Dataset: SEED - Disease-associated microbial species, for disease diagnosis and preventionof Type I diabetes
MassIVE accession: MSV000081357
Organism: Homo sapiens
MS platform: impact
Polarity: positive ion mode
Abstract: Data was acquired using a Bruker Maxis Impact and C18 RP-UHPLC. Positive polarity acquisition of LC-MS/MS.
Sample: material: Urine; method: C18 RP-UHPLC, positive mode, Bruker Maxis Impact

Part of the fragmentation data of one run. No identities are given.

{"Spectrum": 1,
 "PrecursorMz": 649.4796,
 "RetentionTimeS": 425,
 "peakList": [[89.0637, 1], [133.0923, 2], [144.0836, 1], [177.1211, 1], [188.1108, 1], [319.2382, 1], [337.1205, 20], [338.1245, 5], [365.1558, 1], [645.9458, 1], [646.4234, 6], [646.9231, 3], [647.4371, 5], [649.4797, 100]]}

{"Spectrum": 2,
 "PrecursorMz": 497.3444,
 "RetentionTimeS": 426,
 "peakList": [[89.0634, 5], [98.9886, 12], [109.1061, 2], [133.0922, 5], [144.0843, 2], [155.0185, 31], [173.0294, 3], [177.1225, 2], [229.0580, 3], [241.2294, 5], [494.3351, 12], [494.8375, 9], [495.3376, 7], [497.3443, 100]]}

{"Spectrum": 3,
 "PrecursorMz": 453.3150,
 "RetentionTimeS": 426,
 "peakList": [[89.0639, 5], [123.1243, 3], [133.0944, 5], [135.1239, 3], [151.0825, 3], [177.1233, 3], [207.0624, 3], [241.2278, 8], [251.0937, 2], [428.2937, 2], [450.3071, 23], [450.8101, 18], [451.3114, 12], [453.3163, 100]]}

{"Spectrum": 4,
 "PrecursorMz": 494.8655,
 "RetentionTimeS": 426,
 "peakList": [[85.1057, 6], [89.0639, 22], [98.9883, 38], [133.0934, 27], [144.0847, 8], [155.0181, 100], [165.0994, 14], [166.1003, 6], [173.0292, 11], [177.1219, 15], [229.0596, 10], [241.2299, 20], [333.2036, 6], [493.3366, 14]]}

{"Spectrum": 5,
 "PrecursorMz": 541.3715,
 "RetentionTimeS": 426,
 "peakList": [[85.1065, 1], [89.0639, 3], [133.0928, 6], [144.0842, 2], [166.0996, 2], [177.1207, 3], [221.1470, 1], [241.2280, 7], [289.1777, 1], [538.3649, 10], [538.8657, 6], [539.3024, 1], [539.3727, 5], [541.3728, 100]]}

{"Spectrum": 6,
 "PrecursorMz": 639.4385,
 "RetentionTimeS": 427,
 "peakList": [[133.0921, 3], [321.2263, 5], [337.1216, 5], [339.2377, 42], [340.2410, 9], [341.2258, 3], [357.2494, 80], [358.2532, 17], [359.2534, 2], [371.2289, 2], [375.2603, 40], [376.2632, 9], [637.4243, 2], [639.4387, 100]]}

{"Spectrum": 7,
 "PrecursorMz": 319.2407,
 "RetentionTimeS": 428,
 "peakList": [[79.0583, 25], [93.0731, 27], [97.0696, 33], [97.1084, 24], [109.1073, 22], [121.1069, 26], [135.1234, 20], [149.1414, 23], [189.0532, 25], [207.0625, 26], [251.0923, 26], [273.1483, 25], [287.1642, 24], [319.2408, 100]]}

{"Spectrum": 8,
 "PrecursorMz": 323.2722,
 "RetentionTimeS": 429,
 "peakList": [[83.0890, 57], [93.0738, 68], [95.0901, 52], [97.0700, 45], [97.1057, 46], [107.0902, 72], [121.1076, 60], [135.1225, 100], [149.1409, 53], [163.1577, 52], [247.2556, 58], [301.1842, 67], [321.2243, 47], [323.2718, 72]]}

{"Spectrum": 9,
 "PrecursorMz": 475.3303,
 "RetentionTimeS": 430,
 "peakList": [[89.0643, 3], [133.0925, 6], [165.0993, 5], [177.1210, 3], [472.3222, 25], [472.8242, 16], [473.3686, 96], [475.3304, 100]]}

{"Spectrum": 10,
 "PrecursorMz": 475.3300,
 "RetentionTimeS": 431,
 "peakList": [[89.0636, 4], [133.0926, 6], [144.0839, 1], [165.0993, 3], [177.1195, 3], [251.0926, 1], [277.1107, 2], [333.2050, 2], [450.3061, 1], [472.3211, 22], [472.8228, 14], [473.3674, 67], [475.3296, 100]]}

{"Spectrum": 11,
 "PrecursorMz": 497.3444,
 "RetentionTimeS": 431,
 "peakList": [[89.0633, 5], [98.9888, 3], [133.0922, 5], [137.0658, 2], [144.0838, 2], [155.0182, 11], [166.1000, 2], [173.0292, 1], [177.1221, 3], [333.2047, 2], [494.3352, 14], [494.8373, 10], [495.3403, 7], [497.3445, 100]]}

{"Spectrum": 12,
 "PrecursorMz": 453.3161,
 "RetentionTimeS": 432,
 "peakList": [[85.1053, 2], [89.0628, 4], [133.0928, 7], [177.1203, 3], [207.0643, 4], [233.0838, 2], [241.2302, 2], [251.0938, 3], [277.1098, 3], [450.3070, 36], [450.8100, 26], [451.3107, 9], [451.8109, 2], [453.3160, 100]]}

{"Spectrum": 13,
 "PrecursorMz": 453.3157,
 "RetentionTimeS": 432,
 "peakList": [[85.1045, 2], [89.0645, 6], [133.0921, 7], [144.0849, 2], [177.1195, 2], [207.0652, 2], [251.0898, 3], [277.1106, 4], [333.2055, 2], [428.2957, 2], [450.3065, 34], [450.8094, 26], [451.3103, 8], [453.3151, 100]]}

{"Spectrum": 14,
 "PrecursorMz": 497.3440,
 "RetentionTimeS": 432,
 "peakList": [[89.0643, 4], [98.9883, 2], [133.0926, 5], [137.0670, 2], [144.0839, 2], [155.0179, 7], [166.0987, 1], [177.1209, 3], [333.2052, 2], [375.2180, 1], [494.3347, 14], [494.8378, 11], [495.3384, 6], [497.3442, 100]]}

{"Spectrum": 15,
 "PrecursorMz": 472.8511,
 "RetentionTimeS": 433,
 "peakList": [[85.1046, 14], [89.0639, 64], [133.0925, 100], [144.0847, 23], [166.0990, 15], [177.1215, 44], [221.1507, 15], [251.0923, 24], [277.1085, 25], [289.1756, 15], [333.2041, 16], [375.2161, 15], [450.3073, 17], [471.3494, 26]]}

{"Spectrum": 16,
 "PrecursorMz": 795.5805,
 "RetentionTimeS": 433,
 "peakList": [[133.0925, 1], [793.5645, 1], [795.5813, 100]]}

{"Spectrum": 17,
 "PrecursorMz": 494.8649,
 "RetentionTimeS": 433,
 "peakList": [[85.1053, 18], [89.0636, 73], [98.9885, 31], [133.0924, 93], [137.0659, 16], [144.0839, 32], [155.0179, 100], [166.0996, 22], [177.1211, 60], [251.0938, 22], [289.1746, 16], [333.2010, 25], [375.2159, 20], [472.3205, 24]]}

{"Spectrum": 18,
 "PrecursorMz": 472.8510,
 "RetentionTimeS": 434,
 "peakList": [[71.0895, 29], [89.0638, 100], [133.0921, 93], [144.0847, 23], [154.0936, 20], [177.1211, 56], [221.1493, 21], [251.0938, 26], [277.1104, 23], [289.1773, 30], [333.2046, 31], [450.3058, 25], [470.3489, 25], [471.3478, 38]]}

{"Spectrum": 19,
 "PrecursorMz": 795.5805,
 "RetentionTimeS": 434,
 "peakList": [[793.5641, 1], [795.5805, 100]]}

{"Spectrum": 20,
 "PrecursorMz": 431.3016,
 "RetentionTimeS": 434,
 "peakList": [[89.0643, 8], [133.0910, 6], [207.0635, 6], [233.0808, 6], [251.0925, 13], [273.2367, 6], [277.1095, 7], [406.2796, 7], [406.7799, 7], [428.2919, 57], [428.7943, 60], [429.3388, 100], [429.7960, 5], [431.3014, 82]]}

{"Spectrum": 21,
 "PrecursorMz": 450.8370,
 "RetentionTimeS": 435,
 "peakList": [[85.1056, 22], [89.0640, 78], [120.0863, 78], [133.0938, 92], [144.0843, 27], [151.0817, 25], [166.0946, 100], [177.1230, 51], [207.0635, 29], [233.0833, 36], [251.0943, 58], [277.1083, 50], [428.2946, 79], [428.7963, 29]]}

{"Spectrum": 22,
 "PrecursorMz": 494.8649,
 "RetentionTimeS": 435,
 "peakList": [[85.1055, 18], [89.0638, 60], [95.0901, 16], [98.9886, 23], [133.0925, 88], [144.0851, 19], [155.0187, 100], [177.1215, 43], [251.0929, 18], [277.1095, 24], [289.1732, 21], [333.2053, 19], [419.2464, 17], [492.3216, 19]]}

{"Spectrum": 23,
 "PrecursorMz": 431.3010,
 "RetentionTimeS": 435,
 "peakList": [[89.0633, 6], [120.0870, 5], [133.0936, 5], [207.0641, 5], [233.0813, 5], [251.0921, 10], [277.1076, 6], [406.2817, 8], [406.7790, 4], [428.2920, 57], [428.7939, 54], [429.2975, 26], [429.3395, 100], [431.3005, 74]]}

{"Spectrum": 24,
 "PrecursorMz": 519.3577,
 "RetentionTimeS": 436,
 "peakList": [[89.0641, 3], [133.0926, 4], [139.1201, 1], [144.0855, 2], [163.1556, 1], [166.0988, 1], [177.1210, 3], [289.1785, 1], [333.2040, 1], [377.2358, 1], [516.3501, 12], [516.8516, 8], [517.3951, 18], [519.3580, 100]]}

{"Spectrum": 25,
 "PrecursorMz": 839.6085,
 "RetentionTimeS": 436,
 "peakList": [[133.0919, 1], [177.1204, 1], [835.6537, 1], [839.6090, 100]]}

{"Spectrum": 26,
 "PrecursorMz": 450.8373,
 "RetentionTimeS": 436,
 "peakList": [[89.0642, 58], [120.0864, 100], [133.0922, 43], [151.0834, 47], [163.1547, 15], [166.0941, 83], [177.1206, 36], [207.0646, 26], [233.0836, 19], [251.0927, 37], [277.1118, 32], [321.1400, 18], [428.2931, 31], [428.7926, 13]]}

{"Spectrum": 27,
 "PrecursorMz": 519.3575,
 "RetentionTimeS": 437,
 "peakList": [[89.0639, 3], [133.0925, 5], [144.0851, 2], [177.1206, 3], [289.1774, 2], [333.2028, 2], [516.3491, 13], [516.8516, 8], [517.3957, 75], [519.3578, 100]]}

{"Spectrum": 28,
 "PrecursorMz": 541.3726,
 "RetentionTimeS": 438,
 "peakList": [[89.0640, 4], [133.0925, 6], [144.0841, 2], [166.0988, 2], [177.1208, 4], [188.1116, 1], [289.1753, 1], [333.2039, 2], [377.2367, 1], [538.2860, 1], [538.3644, 10], [538.8630, 7], [539.3657, 4], [541.3724, 100]]}

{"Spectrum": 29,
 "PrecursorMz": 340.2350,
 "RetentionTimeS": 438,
 "peakList": [[105.0392, 9], [145.0242, 6], [161.0728, 7], [163.0355, 11], [163.0836, 11], [183.0884, 6], [205.1019, 6], [207.0643, 21], [233.0813, 20], [251.0933, 24], [277.1086, 25], [318.2203, 15], [321.1358, 8], [340.2355, 100]]}

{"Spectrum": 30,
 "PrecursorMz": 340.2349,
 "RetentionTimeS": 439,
 "peakList": [[105.0385, 14], [161.0713, 7], [163.0367, 10], [163.0830, 8], [181.0459, 7], [205.1025, 8], [207.0634, 20], [233.0798, 18], [251.0920, 29], [277.1082, 23], [318.2208, 13], [318.7244, 7], [321.1399, 8], [340.2348, 100]]}

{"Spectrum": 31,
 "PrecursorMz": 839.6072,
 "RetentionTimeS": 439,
 "peakList": [[133.0925, 1], [836.6572, 1], [839.6082, 100]]}

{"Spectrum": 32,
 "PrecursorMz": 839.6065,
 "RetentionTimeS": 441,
 "peakList": [[89.0637, 1], [133.0926, 1], [177.1199, 1], [836.6589, 1], [839.6071, 100]]}

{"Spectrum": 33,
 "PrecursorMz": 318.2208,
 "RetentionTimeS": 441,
 "peakList": [[149.0668, 18], [150.0694, 9], [161.0721, 27], [163.0375, 12], [183.0868, 11], [189.0524, 10], [205.1010, 15], [207.0630, 35], [227.1156, 18], [233.0800, 23], [251.0916, 48], [277.1102, 28], [296.2054, 12], [318.2214, 100]]}

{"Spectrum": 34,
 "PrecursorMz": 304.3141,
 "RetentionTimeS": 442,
 "peakList": [[80.0528, 17], [81.0557, 1], [233.0835, 1], [304.3142, 100]]}

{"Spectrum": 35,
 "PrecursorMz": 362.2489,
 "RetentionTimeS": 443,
 "peakList": [[161.0740, 8], [163.0360, 9], [181.0474, 6], [183.0857, 6], [189.0522, 6], [205.1017, 5], [207.0639, 15], [233.0810, 10], [251.0910, 25], [271.1428, 7], [277.1085, 18], [321.1392, 5], [340.2358, 15], [362.2494, 100]]}

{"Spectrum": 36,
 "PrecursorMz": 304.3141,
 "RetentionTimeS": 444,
 "peakList": [[80.0531, 20], [81.0560, 1], [89.0260, 1], [304.3141, 100]]}

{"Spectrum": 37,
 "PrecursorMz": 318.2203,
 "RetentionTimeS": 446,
 "peakList": [[149.0664, 10], [161.0723, 17], [163.0355, 15], [181.0463, 11], [183.0851, 12], [189.0513, 10], [205.0993, 10], [207.0618, 33], [227.1151, 10], [233.0804, 17], [251.0913, 45], [277.1075, 31], [296.2068, 13], [318.2200, 100]]}

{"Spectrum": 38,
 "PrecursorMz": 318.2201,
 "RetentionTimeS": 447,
 "peakList": [[149.0665, 11], [150.0705, 11], [161.0732, 18], [163.0356, 16], [181.0464, 11], [183.0863, 10], [189.0523, 11], [205.1003, 10], [207.0628, 27], [233.0801, 29], [251.0917, 48], [277.1091, 29], [296.2062, 16], [318.2207, 100]]}

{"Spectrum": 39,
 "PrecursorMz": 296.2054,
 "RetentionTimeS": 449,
 "peakList": [[139.0574, 14], [145.0244, 10], [161.0718, 29], [163.0357, 30], [181.0460, 26], [183.0859, 29], [189.0546, 15], [205.1017, 35], [207.0632, 54], [233.0799, 49], [251.0909, 68], [274.1928, 18], [277.1078, 42], [296.2061, 100]]}

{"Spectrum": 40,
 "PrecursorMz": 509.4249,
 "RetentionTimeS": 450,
 "peakList": [[71.0891, 15], [89.0632, 73], [127.1526, 11], [133.0916, 100], [151.0823, 31], [155.0155, 14], [177.1205, 32], [274.1917, 16], [296.2052, 37], [327.2171, 11], [431.3705, 19], [441.1747, 12], [506.3703, 23], [507.3321, 45]]}

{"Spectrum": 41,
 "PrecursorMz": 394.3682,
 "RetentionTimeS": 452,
 "peakList": [[71.0876, 15], [85.1037, 24], [89.0632, 92], [90.0670, 19], [127.1537, 9], [133.0910, 100], [151.1039, 25], [177.1214, 15], [195.1306, 79], [196.1348, 9], [251.0891, 15], [329.2138, 11], [377.3436, 15], [391.7714, 22]]}

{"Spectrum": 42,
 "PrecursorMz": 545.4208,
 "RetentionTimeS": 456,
 "peakList": [[89.0628, 1], [337.1183, 1], [487.3801, 1], [488.3839, 1], [503.3438, 1], [532.4604, 1], [543.4026, 2], [545.4213, 100]]}

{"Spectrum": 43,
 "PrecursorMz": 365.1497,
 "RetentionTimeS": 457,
 "peakList": [[105.0359, 10], [147.1232, 18], [207.0573, 13], [225.0757, 9], [230.1605, 12], [243.1080, 7], [251.0891, 14], [277.1068, 10], [337.2130, 9], [362.2454, 11], [362.7446, 17], [363.2428, 11], [363.3512, 8], [365.1510, 100]]}

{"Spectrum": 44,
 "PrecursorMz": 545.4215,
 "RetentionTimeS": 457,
 "peakList": [[337.1180, 1], [487.3804, 1], [503.3432, 1], [543.3506, 1], [543.4036, 2], [545.4210, 100]]}

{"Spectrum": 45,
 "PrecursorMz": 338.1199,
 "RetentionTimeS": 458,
 "peakList": [[161.0683, 19], [165.0973, 12], [181.0453, 14], [183.0866, 17], [193.1290, 47], [216.0028, 33], [233.0767, 33], [251.0891, 23], [277.1082, 31], [318.2121, 14], [335.3578, 23], [336.3615, 22], [338.1222, 100]]}

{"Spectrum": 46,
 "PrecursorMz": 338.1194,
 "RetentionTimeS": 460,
 "peakList": [[165.0961, 49], [179.1179, 15], [193.1298, 55], [197.9894, 22], [207.0612, 22], [215.0328, 14], [251.0881, 33], [277.1019, 14], [318.2154, 18], [321.1361, 19], [335.3531, 28], [336.2001, 14], [336.3634, 29], [338.1210, 100]]}

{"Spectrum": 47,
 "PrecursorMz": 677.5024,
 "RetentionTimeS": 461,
 "peakList": [[89.0606, 1], [133.0902, 1], [337.1161, 6], [338.1172, 1], [365.1489, 11], [366.1524, 2], [635.4236, 1], [674.4870, 1], [675.4754, 2], [677.5020, 100]]}

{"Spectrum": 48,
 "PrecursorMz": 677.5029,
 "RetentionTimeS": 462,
 "peakList": [[133.0899, 1], [337.1156, 6], [338.1187, 1], [359.2207, 1], [365.1476, 13], [366.1510, 2], [674.4915, 1], [675.4797, 2], [677.5021, 100]]}

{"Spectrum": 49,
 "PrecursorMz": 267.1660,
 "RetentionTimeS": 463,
 "peakList": [[147.1204, 6], [163.0344, 7], [249.1557, 23], [265.1558, 6], [267.1659, 100]]}

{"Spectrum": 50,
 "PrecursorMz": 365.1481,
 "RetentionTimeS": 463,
 "peakList": [[105.0367, 4], [163.0809, 4], [243.1105, 6], [303.1955, 3], [365.1484, 100]]}

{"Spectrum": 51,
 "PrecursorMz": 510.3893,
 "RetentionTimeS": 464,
 "peakList": [[109.1044, 20], [133.1065, 18], [135.1219, 29], [142.0309, 94], [147.1225, 47], [161.1380, 43], [215.1879, 22], [369.3648, 100], [370.3675, 28], [492.3990, 19], [494.4133, 38], [507.3244, 21], [507.3782, 18], [508.4281, 19]]}

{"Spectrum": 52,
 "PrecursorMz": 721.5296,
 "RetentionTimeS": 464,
 "peakList": [[133.0892, 1], [718.4634, 1], [718.5153, 1], [719.4595, 1], [719.5085, 1], [721.5289, 100]]}

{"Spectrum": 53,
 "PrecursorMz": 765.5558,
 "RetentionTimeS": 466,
 "peakList": [[337.1152, 1], [762.5130, 1], [763.1716, 1], [763.4614, 1], [763.5214, 1], [765.5562, 100]]}

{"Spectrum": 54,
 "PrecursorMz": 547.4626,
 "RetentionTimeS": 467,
 "peakList": [[144.0693, 4], [386.3903, 28], [387.3939, 9], [453.3879, 3], [457.4297, 19], [458.4309, 7], [470.4142, 4], [488.4246, 10], [489.4294, 3], [500.4258, 7], [530.4357, 9], [531.4406, 4], [545.4185, 100], [547.4623, 24]]}

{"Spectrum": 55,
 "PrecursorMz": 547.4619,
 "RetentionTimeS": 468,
 "peakList": [[144.0696, 4], [386.3894, 28], [387.3922, 9], [453.3873, 3], [457.4278, 18], [458.4315, 6], [470.4128, 4], [488.4234, 9], [489.4274, 3], [500.4243, 6], [530.4352, 9], [531.4368, 3], [545.4175, 100], [547.4612, 22]]}

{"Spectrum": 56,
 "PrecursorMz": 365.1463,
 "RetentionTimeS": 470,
 "peakList": [[163.0818, 4], [243.1060, 4], [363.2263, 4], [365.1460, 100]]}

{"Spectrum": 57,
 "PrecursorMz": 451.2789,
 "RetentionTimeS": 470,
 "peakList": [[89.0628, 6], [133.0910, 7], [151.0801, 20], [163.1163, 7], [205.1659, 12], [229.1642, 11], [233.1602, 15], [369.3183, 6], [395.2153, 8], [435.3311, 13], [435.3771, 7], [448.3250, 11], [449.3164, 13], [451.2776, 100]]}

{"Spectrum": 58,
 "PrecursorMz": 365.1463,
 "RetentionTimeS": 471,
 "peakList": [[105.0352, 4], [159.1267, 3], [243.1071, 4], [264.2741, 4], [363.2328, 3], [363.3466, 3], [365.1461, 100]]}

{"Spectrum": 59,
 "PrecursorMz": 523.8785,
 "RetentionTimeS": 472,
 "peakList": [[89.0622, 84], [133.0909, 68], [139.1160, 93], [142.0303, 100], [147.1195, 56], [161.1372, 60], [177.1179, 50], [189.1692, 55], [347.3036, 97], [383.3804, 55], [478.4135, 47], [508.4320, 91], [521.3625, 75], [521.4317, 56]]}

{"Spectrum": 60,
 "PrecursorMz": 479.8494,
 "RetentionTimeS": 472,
 "peakList": [[81.0716, 24], [89.0630, 24], [107.0886, 34], [123.1194, 38], [133.0885, 45], [133.1059, 46], [135.1209, 36], [144.0870, 24], [161.1331, 29], [177.1178, 68], [477.2719, 47], [477.3349, 100], [477.3883, 43], [478.3333, 34]]}

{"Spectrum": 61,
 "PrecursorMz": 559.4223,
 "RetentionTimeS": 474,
 "peakList": [[398.3899, 1], [469.4286, 1], [493.3443, 1], [539.4518, 1], [542.4266, 1], [543.4172, 2], [543.4735, 1], [555.8879, 1], [556.3829, 4], [556.4369, 3], [557.3029, 5], [557.3967, 23], [557.4750, 3], [559.4282, 100]]}

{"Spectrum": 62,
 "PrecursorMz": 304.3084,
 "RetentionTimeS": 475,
 "peakList": [[79.0564, 3], [80.0517, 19], [81.0510, 3], [304.3082, 100]]}

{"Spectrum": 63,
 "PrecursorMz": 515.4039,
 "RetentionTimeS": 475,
 "peakList": [[130.0878, 3], [142.0307, 15], [164.0746, 2], [233.0820, 2], [386.3846, 3], [427.4132, 2], [452.3981, 2], [494.4156, 3], [495.4127, 2], [512.3578, 3], [512.4221, 11], [513.3680, 29], [513.4270, 8], [515.4033, 100]]}

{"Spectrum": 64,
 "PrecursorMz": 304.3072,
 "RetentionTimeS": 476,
 "peakList": [[80.0516, 22], [107.0884, 4], [191.0297, 3], [201.0482, 3], [304.3086, 100]]}

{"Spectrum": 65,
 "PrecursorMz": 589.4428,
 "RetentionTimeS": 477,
 "peakList": [[317.1801, 2], [386.3884, 2], [393.3644, 2], [411.3723, 78], [412.3770, 22], [413.3794, 3], [429.3847, 2], [554.3882, 3], [586.4360, 2], [587.4114, 4], [587.4360, 5], [589.4426, 100]]}

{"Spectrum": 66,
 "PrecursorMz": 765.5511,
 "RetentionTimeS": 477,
 "peakList": [[133.0894, 1], [337.1122, 1], [449.3130, 6], [450.3149, 2], [762.4279, 1], [762.5234, 2], [763.5174, 2], [764.0230, 1], [765.5515, 100]]}

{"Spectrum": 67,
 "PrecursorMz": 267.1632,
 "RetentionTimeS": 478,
 "peakList": [[249.1545, 21], [265.1423, 7], [267.1644, 100]]}

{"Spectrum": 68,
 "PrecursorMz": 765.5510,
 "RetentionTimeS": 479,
 "peakList": [[177.1187, 1], [337.1140, 1], [365.1452, 1], [449.3138, 7], [450.3163, 2], [762.4960, 1], [762.5725, 1], [762.9924, 1], [763.5131, 1], [765.5493, 100]]}

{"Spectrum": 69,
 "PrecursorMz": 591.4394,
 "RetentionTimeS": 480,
 "peakList": [[386.3898, 2], [411.3718, 36], [412.3752, 14], [589.4420, 100], [591.4470, 7]]}

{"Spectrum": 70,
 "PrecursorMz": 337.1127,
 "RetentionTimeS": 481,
 "peakList": [[98.9761, 3], [177.0116, 3], [335.1919, 12], [335.3497, 6], [337.1135, 100]]}

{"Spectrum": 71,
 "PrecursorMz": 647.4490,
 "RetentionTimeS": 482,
 "peakList": [[244.1229, 5], [262.1345, 7], [337.1129, 100], [337.2141, 4], [338.1166, 11], [386.3885, 58], [387.3908, 16], [527.4697, 5], [643.9275, 10], [644.4359, 14], [644.5397, 4], [644.9320, 4], [645.4442, 14], [647.4503, 83]]}

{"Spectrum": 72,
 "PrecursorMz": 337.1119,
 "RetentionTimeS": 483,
 "peakList": [[292.2697, 2], [335.1913, 11], [335.3537, 6], [337.1117, 100]]}

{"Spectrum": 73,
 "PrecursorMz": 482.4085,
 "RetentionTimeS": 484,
 "peakList": [[122.1002, 3], [436.4021, 3], [437.4071, 1], [451.3674, 1], [464.2992, 1], [464.3984, 42], [465.4003, 17], [466.4083, 2], [479.3560, 5], [479.4164, 1], [480.3292, 2], [480.3600, 2], [480.3980, 2], [482.4097, 100]]}

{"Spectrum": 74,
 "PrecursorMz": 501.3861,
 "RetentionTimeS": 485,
 "peakList": [[88.0406, 3], [337.2110, 1], [339.2245, 4], [340.2300, 1], [357.2390, 2], [456.4283, 2], [457.4303, 1], [483.4308, 1], [498.3696, 1], [498.4410, 2], [499.3834, 5], [499.4408, 2], [501.3864, 100]]}

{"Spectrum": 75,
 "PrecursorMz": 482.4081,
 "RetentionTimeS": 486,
 "peakList": [[436.4029, 1], [464.3979, 41], [465.4015, 14], [466.4041, 2], [479.3548, 2], [480.3254, 1], [480.4250, 1], [482.4091, 100]]}

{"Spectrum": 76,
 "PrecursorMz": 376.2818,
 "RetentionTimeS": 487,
 "peakList": [[105.0361, 10], [131.0042, 14], [149.0155, 14], [149.0630, 27], [167.0286, 13], [207.1358, 8], [223.0533, 15], [244.1557, 10], [321.2156, 17], [337.2094, 9], [339.2264, 100], [340.2293, 21], [357.2385, 32], [358.2384, 13]]}

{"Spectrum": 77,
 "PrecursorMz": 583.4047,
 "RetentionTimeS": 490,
 "peakList": [[167.0737, 3], [244.9900, 1], [263.0005, 2], [264.0058, 2], [267.1616, 4], [268.1685, 1], [317.1723, 2], [386.3854, 2], [563.3760, 3], [580.3690, 3], [580.4694, 2], [580.8693, 2], [581.3894, 11], [583.4050, 100]]}

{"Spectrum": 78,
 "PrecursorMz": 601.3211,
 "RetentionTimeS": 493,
 "peakList": [[179.0713, 16], [259.0400, 19], [315.1029, 43], [316.1072, 6], [443.1855, 5], [471.1839, 10], [499.2519, 11], [500.2564, 5], [501.2650, 4], [527.2485, 15], [528.2509, 5], [545.2572, 17], [546.2634, 5], [601.3214, 100]]}

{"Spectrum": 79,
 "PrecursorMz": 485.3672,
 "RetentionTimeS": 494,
 "peakList": [[95.0871, 1], [96.0884, 1], [152.0748, 3], [377.2205, 1], [464.3978, 7], [465.3956, 3], [466.4231, 1], [470.4079, 1], [482.3404, 2], [482.4074, 13], [483.3173, 2], [483.4062, 12], [485.3678, 100]]}

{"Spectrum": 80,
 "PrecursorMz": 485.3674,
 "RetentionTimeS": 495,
 "peakList": [[95.0861, 1], [135.1170, 1], [149.1346, 1], [152.0727, 2], [386.3893, 1], [464.3975, 6], [465.3991, 3], [466.4071, 2], [482.2826, 1], [482.4056, 16], [483.3167, 3], [483.3955, 14], [485.3664, 100]]}

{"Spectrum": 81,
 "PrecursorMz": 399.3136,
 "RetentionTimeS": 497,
 "peakList": [[135.1192, 4], [149.1364, 4], [163.0777, 4], [163.1546, 5], [337.1120, 9], [397.3004, 14], [397.3658, 4], [399.3128, 100]]}

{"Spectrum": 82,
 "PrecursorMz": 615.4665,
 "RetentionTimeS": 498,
 "peakList": [[259.0379, 3], [269.1385, 2], [315.1040, 4], [317.1805, 4], [319.2310, 5], [386.3830, 3], [597.4597, 7], [598.4596, 3], [612.4244, 100], [612.9252, 70], [613.3052, 3], [613.4346, 68], [613.9272, 14], [615.4658, 85]]}

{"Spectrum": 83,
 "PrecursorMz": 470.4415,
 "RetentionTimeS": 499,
 "peakList": [[95.0894, 6], [121.0826, 7], [135.1209, 8], [147.1208, 9], [161.1339, 8], [187.0395, 100], [188.0409, 14], [205.0523, 6], [409.3894, 6], [449.3992, 16], [450.3966, 12], [467.4095, 74], [468.4116, 49], [470.4446, 23]]}

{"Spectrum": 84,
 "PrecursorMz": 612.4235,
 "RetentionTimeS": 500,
 "peakList": [[99.0832, 2], [117.0916, 2], [279.2329, 2], [317.1771, 4], [319.2273, 2], [336.2314, 2], [386.3818, 1], [597.4537, 3], [609.4185, 12], [609.9244, 4], [610.4211, 5], [610.4753, 3], [610.5129, 4], [612.4241, 100]]}

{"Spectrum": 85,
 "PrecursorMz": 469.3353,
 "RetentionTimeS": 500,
 "peakList": [[81.0706, 2], [95.0872, 2], [187.0395, 100], [188.0436, 11], [205.0508, 3], [427.3982, 2], [449.3909, 4], [450.3920, 2], [466.3407, 3], [466.4080, 10], [467.3445, 7], [467.4048, 32], [467.5443, 2], [469.3341, 22]]}

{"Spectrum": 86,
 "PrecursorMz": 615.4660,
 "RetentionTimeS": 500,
 "peakList": [[269.1415, 3], [315.1041, 4], [317.1752, 2], [386.3870, 2], [597.4525, 4], [612.4237, 100], [612.8163, 2], [612.9247, 75], [613.3448, 3], [613.4316, 42], [613.9265, 11], [615.4672, 51]]}

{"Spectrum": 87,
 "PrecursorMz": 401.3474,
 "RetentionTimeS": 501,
 "peakList": [[105.0363, 4], [120.0827, 10], [137.0618, 100], [138.0656, 10], [151.0779, 4], [163.0780, 15], [177.0941, 29], [191.1087, 18], [331.2203, 5], [337.1125, 5], [398.3518, 4], [399.2165, 15], [399.2713, 6], [399.3150, 93]]}

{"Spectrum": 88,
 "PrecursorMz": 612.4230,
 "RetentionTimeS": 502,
 "peakList": [[269.1381, 2], [317.1745, 5], [331.2189, 3], [335.2292, 2], [336.2307, 3], [337.1096, 3], [386.3841, 4], [595.4430, 2], [597.4498, 2], [609.4199, 15], [610.4211, 9], [610.4843, 7], [610.5182, 5], [612.4223, 100]]}

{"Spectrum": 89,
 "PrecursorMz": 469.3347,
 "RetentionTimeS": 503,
 "peakList": [[187.0390, 100], [188.0437, 11], [203.1839, 3], [205.0484, 5], [466.3305, 2], [466.4052, 6], [467.2641, 2], [467.3393, 4], [467.4061, 18], [469.3329, 28]]}

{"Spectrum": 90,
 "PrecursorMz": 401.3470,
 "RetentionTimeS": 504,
 "peakList": [[83.0859, 4], [105.0331, 4], [109.0671, 6], [109.1032, 4], [137.0610, 100], [138.0629, 9], [163.0761, 11], [177.0927, 38], [178.0958, 4], [191.1086, 10], [337.1112, 3], [398.3498, 4], [399.2188, 8], [399.3130, 80]]}

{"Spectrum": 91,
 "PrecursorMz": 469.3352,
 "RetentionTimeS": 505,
 "peakList": [[83.0847, 6], [109.1015, 7], [119.0870, 8], [187.0390, 100], [188.0418, 15], [357.2357, 9], [395.2523, 22], [413.2676, 21], [431.2713, 10], [449.3990, 10], [466.4078, 28], [467.3395, 18], [467.4055, 87], [469.3356, 56]]}
